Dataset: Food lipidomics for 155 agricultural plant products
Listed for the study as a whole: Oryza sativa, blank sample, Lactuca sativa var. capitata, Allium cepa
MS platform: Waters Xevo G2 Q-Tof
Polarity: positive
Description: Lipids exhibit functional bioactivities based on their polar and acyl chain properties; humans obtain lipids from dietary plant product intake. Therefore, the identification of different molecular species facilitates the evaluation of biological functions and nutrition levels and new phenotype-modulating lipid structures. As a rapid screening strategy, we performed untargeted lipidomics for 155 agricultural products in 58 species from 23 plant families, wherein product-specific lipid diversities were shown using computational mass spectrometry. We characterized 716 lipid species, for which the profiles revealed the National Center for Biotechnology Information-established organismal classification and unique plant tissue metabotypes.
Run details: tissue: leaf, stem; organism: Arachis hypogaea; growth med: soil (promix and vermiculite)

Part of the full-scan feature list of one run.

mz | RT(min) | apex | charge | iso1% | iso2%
1048.905 | 10.18 | 1.0e3 | - | - | -
536.438 | 10.18 | 4.8e2 | - | - | -
948.896 | 10.18 | 5.8e2 | - | - | -
908.864 | 10.19 | 1.5e3 | 1 | 62 | -
1049.914 | 10.19 | 1.1e3 | 1 | 18 | -
170.134 | 10.19 | 5.6e2 | - | - | -
183.152 | 10.19 | 4.2e2 | - | - | -
712.494 | 10.19 | 3.7e2 | - | - | -
190.956 | 10.20 | 1.0e3 | - | - | -
1019.923 | 10.20 | 7.6e2 | - | - | -
1067.807 | 10.20 | 7.0e2 | - | - | -
167.035 | 10.20 | 6.2e2 | - | - | -
392.287 | 10.20 | 4.6e2 | - | - | -
715.513 | 10.20 | 3.6e2 | - | - | -
877.847 | 10.20 | 3.3e2 | 1 | 67 | -
975.718 | 10.21 | 1.1e3 | - | - | -
820.806 | 10.21 | 4.7e2 | - | - | -
1065.756 | 10.21 | 4.6e2 | - | - | -
1004.910 | 10.21 | 4.2e2 | 1 | 77 | -
700.700 | 10.21 | 3.9e2 | - | - | -
1017.908 | 10.22 | 1.6e3 | 1 | 96 | -
927.869 | 10.22 | 1.4e3 | - | - | -
836.830 | 10.22 | 9.1e2 | - | - | -
850.847 | 10.22 | 8.6e2 | - | - | -
1066.760 | 10.22 | 6.4e2 | 1 | 92 | -
699.691 | 10.22 | 5.4e2 | - | - | -
872.587 | 10.22 | 4.8e2 | 1 | 49 | -
949.887 | 10.22 | 4.5e2 | - | - | -
900.851 | 10.22 | 4.1e2 | - | - | -
575.508 | 10.22 | 4.1e2 | - | - | -
928.874 | 10.23 | 1.9e3 | - | - | -
980.906 | 10.23 | 6.9e2 | - | - | -
1019.941 | 10.23 | 6.8e2 | - | - | -
338.337 | 10.23 | 5.9e2 | - | - | -
891.797 | 10.23 | 5.7e2 | - | - | -
392.298 | 10.23 | 4.1e2 | - | - | -
795.762 | 10.23 | 3.7e2 | - | - | -
979.890 | 10.24 | 5.6e2 | - | - | -
910.880 | 10.24 | 5.1e2 | - | - | -
894.551 | 10.25 | 6.2e2 | - | - | -
301.215 | 10.25 | 4.9e2 | - | - | -
1050.901 | 10.25 | 4.8e2 | - | - | -
934.855 | 10.25 | 4.2e2 | - | - | -
912.855 | 10.25 | 1.3e3 | 1 | 82 | -
977.717 | 10.25 | 9.8e2 | 1 | 59 | -
190.958 | 10.25 | 9.7e2 | - | - | -
183.148 | 10.25 | 4.3e2 | - | - | -
1092.962 | 10.26 | 5.9e2 | - | - | -
1051.931 | 10.26 | 4.4e2 | - | - | -
630.600 | 10.26 | 4.0e2 | - | - | -
979.922 | 10.26 | 3.5e2 | - | - | -
170.131 | 10.26 | 1.2e3 | - | - | -
717.726 | 10.26 | 1.2e3 | - | - | -
1068.761 | 10.26 | 5.3e2 | - | - | -
171.151 | 10.26 | 4.7e2 | - | - | -
630.586 | 10.26 | 4.2e2 | - | - | -
1052.951 | 10.26 | 3.7e2 | 1 | 68 | -
1020.942 | 10.26 | 3.6e2 | - | - | -
536.447 | 10.26 | 3.5e2 | - | - | -
782.564 | 10.26 | 3.5e2 | - | - | -
871.579 | 10.27 | 9.7e2 | - | - | -
934.881 | 10.27 | 6.7e2 | - | - | -
786.598 | 10.27 | 3.4e2 | - | - | -
392.286 | 10.27 | 8.2e2 | - | - | -
714.495 | 10.27 | 3.3e2 | - | - | -
129.104 | 10.28 | 4.4e2 | - | - | -
1015.865 | 10.28 | 3.4e2 | - | - | -
718.536 | 10.28 | 3.4e2 | - | - | -
716.515 | 10.28 | 4.6e2 | - | - | -
139.123 | 10.28 | 4.4e2 | - | - | -
872.568 | 10.29 | 1.2e3 | - | - | -
169.135 | 10.29 | 7.7e2 | - | - | -
973.899 | 10.29 | 6.6e2 | - | - | -
1052.934 | 10.29 | 3.6e2 | - | - | -
688.492 | 10.29 | 3.5e2 | - | - | -
1573.467 | 10.29 | 3.4e2 | - | - | -
156.141 | 10.29 | 7.1e2 | - | - | -
167.036 | 10.29 | 5.5e2 | - | - | -
391.282 | 10.29 | 1.5e3 | - | - | -
690.503 | 10.29 | 1.0e3 | - | - | -
961.889 | 10.29 | 6.9e2 | - | - | -
1018.934 | 10.29 | 6.2e2 | - | - | -
756.549 | 10.29 | 5.3e2 | - | - | -
149.024 | 10.30 | 1.0e3 | - | - | -
301.210 | 10.30 | 6.2e2 | - | - | -
1012.900 | 10.30 | 5.0e2 | - | - | -
199.171 | 10.30 | 4.4e2 | - | - | -
973.892 | 10.30 | 7.9e2 | - | - | -
1048.920 | 10.30 | 3.9e2 | - | - | -
717.740 | 10.31 | 3.5e2 | - | - | -
183.152 | 10.31 | 6.8e2 | - | - | -
893.547 | 10.31 | 5.9e2 | - | - | -
1000.915 | 10.32 | 7.2e2 | - | - | -
500.524 | 10.32 | 5.8e2 | - | - | -
483.490 | 10.32 | 5.2e2 | - | - | -
871.570 | 10.32 | 1.4e3 | - | - | -
886.849 | 10.33 | 8.2e2 | - | - | -
207.156 | 10.33 | 4.4e2 | - | - | -
409.377 | 10.33 | 4.3e2 | - | - | -
1013.912 | 10.33 | 3.8e2 | - | - | -
913.838 | 10.33 | 4.7e2 | - | - | -
139.124 | 10.33 | 4.7e2 | - | - | -
826.837 | 10.33 | 4.3e2 | - | - | -
536.431 | 10.33 | 3.9e2 | - | - | -
960.850 | 10.33 | 3.4e2 | - | - | -
758.567 | 10.34 | 6.2e2 | - | - | -
934.883 | 10.34 | 5.3e2 | - | - | -
207.166 | 10.34 | 4.5e2 | - | - | -
279.160 | 10.34 | 4.0e2 | - | - | -
999.915 | 10.34 | 1.7e3 | - | - | -
972.892 | 10.34 | 1.3e3 | - | - | -
170.129 | 10.35 | 1.1e3 | - | - | -
893.531 | 10.35 | 5.0e2 | - | - | -
1013.927 | 10.35 | 4.2e2 | - | - | -
925.680 | 10.35 | 4.1e2 | - | - | -
1039.940 | 10.35 | 3.4e2 | - | - | -
836.807 | 10.36 | 8.3e2 | - | - | -
190.958 | 10.36 | 6.6e2 | - | - | -
125.107 | 10.36 | 5.2e2 | - | - | -
139.121 | 10.36 | 5.2e2 | - | - | -
785.789 | 10.37 | 9.5e2 | - | - | -
999.950 | 10.37 | 7.4e2 | - | - | -
125.112 | 10.37 | 3.3e2 | - | - | -
974.891 | 10.37 | 5.8e2 | - | - | -
1000.930 | 10.37 | 5.2e2 | - | - | -
893.572 | 10.37 | 4.2e2 | - | - | -
690.504 | 10.37 | 6.9e2 | - | - | -
758.577 | 10.37 | 4.7e2 | 1 | 40 | -
894.541 | 10.37 | 4.6e2 | - | - | -
169.141 | 10.37 | 3.9e2 | - | - | -
835.810 | 10.38 | 1.9e3 | - | - | -
170.131 | 10.38 | 1.1e3 | - | - | -
876.863 | 10.38 | 7.5e2 | - | - | -
128.108 | 10.38 | 6.1e2 | - | - | -
988.934 | 10.38 | 4.5e2 | - | - | -
427.376 | 10.38 | 6.7e2 | - | - | -
151.125 | 10.38 | 4.0e2 | - | - | -
171.134 | 10.38 | 3.6e2 | - | - | -
279.155 | 10.39 | 6.0e2 | - | - | -
987.881 | 10.39 | 4.0e2 | - | - | -
114.093 | 10.39 | 3.6e2 | - | - | -
118.086 | 10.39 | 3.4e2 | - | - | -
978.874 | 10.39 | 3.2e2 | - | - | -
1002.930 | 10.40 | 1.0e3 | - | - | -
691.502 | 10.40 | 6.1e2 | - | - | -
128.106 | 10.40 | 3.8e2 | - | - | -
391.284 | 10.41 | 1.9e3 | - | - | -
1001.929 | 10.41 | 9.3e2 | - | - | -
875.853 | 10.41 | 6.5e2 | - | - | -
666.704 | 10.41 | 4.0e2 | - | - | -
926.868 | 10.41 | 1.4e3 | 1 | 72 | -
714.505 | 10.41 | 8.6e2 | - | - | -
1076.991 | 10.41 | 4.4e2 | - | - | -
716.518 | 10.41 | 3.8e2 | - | - | -
758.590 | 10.41 | 3.6e2 | - | - | -
1004.942 | 10.41 | 3.6e2 | - | - | -
1003.967 | 10.41 | 5.2e2 | - | - | -
695.465 | 10.42 | 4.8e2 | - | - | -
963.922 | 10.42 | 3.6e2 | - | - | -
877.822 | 10.42 | 3.4e2 | - | - | -
427.367 | 10.42 | 3.3e2 | - | - | -
989.915 | 10.42 | 4.4e2 | - | - | -
988.938 | 10.43 | 4.3e2 | 1 | 80 | -
1036.924 | 10.43 | 3.9e2 | - | - | -
836.814 | 10.43 | 6.8e2 | 1 | 47 | -
718.552 | 10.43 | 3.5e2 | - | - | -
987.922 | 10.44 | 7.9e2 | - | - | -
427.382 | 10.44 | 6.3e2 | - | - | -
1037.925 | 10.44 | 4.3e2 | - | - | -
975.724 | 10.44 | 3.7e2 | - | - | -
1017.943 | 10.44 | 3.3e2 | - | - | -
894.543 | 10.44 | 4.1e2 | - | - | -
715.497 | 10.44 | 3.9e2 | - | - | -
968.918 | 10.44 | 3.9e2 | - | - | -
886.839 | 10.45 | 1.9e3 | 1 | 71 | -
147.932 | 10.45 | 1.5e3 | - | - | -
188.961 | 10.45 | 8.0e2 | - | - | -
927.859 | 10.45 | 7.8e2 | - | - | -
171.150 | 10.45 | 6.3e2 | - | - | -
139.124 | 10.45 | 6.0e2 | - | - | -
149.932 | 10.45 | 1.3e3 | - | - | -
900.866 | 10.45 | 4.7e2 | - | - | -
979.919 | 10.45 | 4.3e2 | - | - | -
922.875 | 10.46 | 9.5e2 | 1 | 56 | -
111.089 | 10.46 | 8.2e2 | - | - | -
183.148 | 10.46 | 7.3e2 | - | - | -
128.107 | 10.46 | 3.8e2 | - | - | -
1030.949 | 10.46 | 3.3e2 | - | - | -
943.860 | 10.46 | 3.2e2 | - | - | -
392.289 | 10.47 | 6.1e2 | - | - | -
536.437 | 10.47 | 6.0e2 | - | - | -
893.545 | 10.47 | 7.2e2 | - | - | -
1036.914 | 10.47 | 5.1e2 | - | - | -
963.911 | 10.47 | 4.0e2 | - | - | -
977.898 | 10.48 | 8.0e2 | - | - | -
888.855 | 10.48 | 3.8e2 | - | - | -
167.033 | 10.48 | 3.4e2 | - | - | -
690.509 | 10.49 | 8.6e2 | - | - | -
852.852 | 10.49 | 5.5e2 | - | - | -
118.086 | 10.49 | 4.6e2 | - | - | -
